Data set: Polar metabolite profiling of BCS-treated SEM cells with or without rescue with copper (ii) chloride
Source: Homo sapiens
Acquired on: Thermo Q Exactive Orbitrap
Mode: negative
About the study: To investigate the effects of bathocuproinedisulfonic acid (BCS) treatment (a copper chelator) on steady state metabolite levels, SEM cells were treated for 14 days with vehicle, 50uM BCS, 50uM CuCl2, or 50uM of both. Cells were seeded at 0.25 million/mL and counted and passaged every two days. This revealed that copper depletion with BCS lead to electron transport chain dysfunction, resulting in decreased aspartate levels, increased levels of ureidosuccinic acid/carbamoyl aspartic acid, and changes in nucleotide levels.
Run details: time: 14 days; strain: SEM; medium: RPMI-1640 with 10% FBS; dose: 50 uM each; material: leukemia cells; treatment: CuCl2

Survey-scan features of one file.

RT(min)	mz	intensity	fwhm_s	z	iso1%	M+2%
9.47	248.973	3.4e5	37	-	-	-
9.47	266.999	3.3e5	12	-	-	-
9.47	343.031	2.6e5	16	-	-	-
9.47	239.020	2.5e5	20	-	-	-
9.47	185.969	2.4e5	33	-	-	-
9.47	135.971	2.1e5	68	-	-	-
9.47	334.047	2.1e5	12	-	-	-
9.47	302.100	1.8e5	8	-	-	-
9.47	422.004	1.6e5	9	-	-	-
9.47	362.041	1.6e5	13	-	-	-
9.47	249.062	1.6e5	16	-	-	-
9.47	170.046	1.5e5	18	-	-	-
9.47	230.986	1.5e5	12	-	-	-
9.47	230.039	1.3e5	6	-	-	-
9.49	460.961	1.0e6	7	1	19	8
9.49	259.057	1.1e5	12	-	-	-
9.49	535.027	5.3e5	14	-	-	-
9.49	169.026	4.9e5	15	-	-	-
9.49	175.025	3.8e5	10	-	-	-
9.49	195.030	2.6e5	33	-	-	-
9.49	261.062	2.2e5	11	-	-	-
9.49	184.979	2.0e5	10	-	-	-
9.49	184.002	1.9e5	15	-	-	-
9.49	231.972	1.8e5	9	-	-	-
9.49	339.960	1.7e5	12	-	-	-
9.49	334.059	1.4e5	27	-	-	-
9.49	416.947	1.4e5	31	-	-	-
9.49	403.942	1.2e5	9	-	-	-
9.49	422.954	1.2e5	10	-	-	-
9.51	344.977	4.7e5	16	1	13	-
9.51	682.133	2.0e5	12	1	28	-
9.52	334.076	4.3e5	35	-	-	-
9.52	331.055	4.1e5	11	1	35	-
9.52	399.012	3.8e5	6	1	8	-
9.52	138.986	3.8e5	80	-	-	-
9.52	390.982	2.0e5	16	-	-	-
9.52	353.037	1.9e5	10	-	-	-
9.52	122.025	1.9e5	68	-	-	-
9.52	359.044	1.8e5	10	-	-	-
9.52	343.980	1.6e5	12	-	-	-
9.52	562.058	1.5e5	10	-	-	-
9.54	277.057	1.5e6	40	-	-	-
9.54	255.015	8.6e5	24	-	-	-
9.54	211.025	7.1e5	13	-	-	-
9.54	333.047	7.0e5	15	-	-	-
9.54	305.052	6.7e5	30	-	-	-
9.54	243.062	5.9e5	9	-	-	-
9.54	185.987	4.8e5	12	-	-	-
9.54	372.971	4.6e5	12	1	12	-
9.54	265.083	4.4e5	6	-	-	-
9.54	250.020	3.5e5	10	-	-	-
9.54	241.036	3.5e5	11	-	-	-
9.54	345.083	2.5e5	8	-	-	-
9.54	326.073	2.5e5	12	1	20	22
9.54	381.049	2.3e5	20	-	-	-
9.54	202.072	2.3e5	9	-	-	-
9.54	319.079	2.2e5	7	-	-	-
9.54	410.102	2.2e5	40	-	-	-
9.54	299.041	2.1e5	21	-	-	-
9.54	311.041	1.8e5	9	-	-	-
9.54	123.045	1.6e5	31	-	-	-
9.54	373.079	1.5e5	17	-	-	-
9.54	377.031	1.5e5	4	-	-	-
9.54	396.998	1.4e5	6	-	-	-
9.54	531.976	1.4e5	12	1	19	-
9.54	202.003	1.4e5	7	-	-	-
9.54	226.036	1.3e5	19	-	-	-
9.54	437.075	1.3e5	4	-	-	-
9.54	309.019	1.3e5	7	-	-	-
9.54	251.020	1.3e5	10	-	-	-
9.54	253.035	1.2e5	15	-	-	-
9.54	294.055	1.2e5	16	-	-	-
9.54	399.058	1.2e5	16	-	-	-
9.54	425.095	1.1e5	18	-	-	-
9.54	373.042	1.1e5	25	-	-	-
9.54	397.989	1.1e5	7	-	-	-
9.56	265.057	6.4e5	29	-	-	-
9.56	394.912	1.4e5	79	-	-	-
9.57	147.043	8.6e5	10	-	-	-
9.57	149.024	8.1e5	31	-	-	-
9.57	74.025	7.4e5	10	-	-	-
9.57	134.049	4.9e5	12	-	-	-
9.57	377.073	4.3e5	15	1	25	-
9.57	287.041	4.1e5	17	-	-	-
9.57	177.041	3.8e5	13	-	-	-
9.57	144.007	3.6e5	16	-	-	-
9.57	383.084	3.1e5	7	-	-	-
9.57	292.068	2.9e5	9	-	-	-
9.57	245.078	2.7e5	7	-	-	-
9.57	327.997	2.5e5	9	-	-	-
9.57	321.047	2.4e5	15	-	-	-
9.57	289.068	2.3e5	10	-	-	-
9.57	317.052	2.3e5	47	-	-	-
9.57	357.134	2.3e5	10	-	-	-
9.57	262.057	2.0e5	12	-	-	-
9.57	321.096	2.0e5	9	-	-	-
9.57	419.084	1.8e5	9	-	-	-
9.57	345.047	1.8e5	9	-	-	-
9.57	453.089	1.7e5	25	-	-	-
9.57	320.011	1.7e5	10	-	-	-
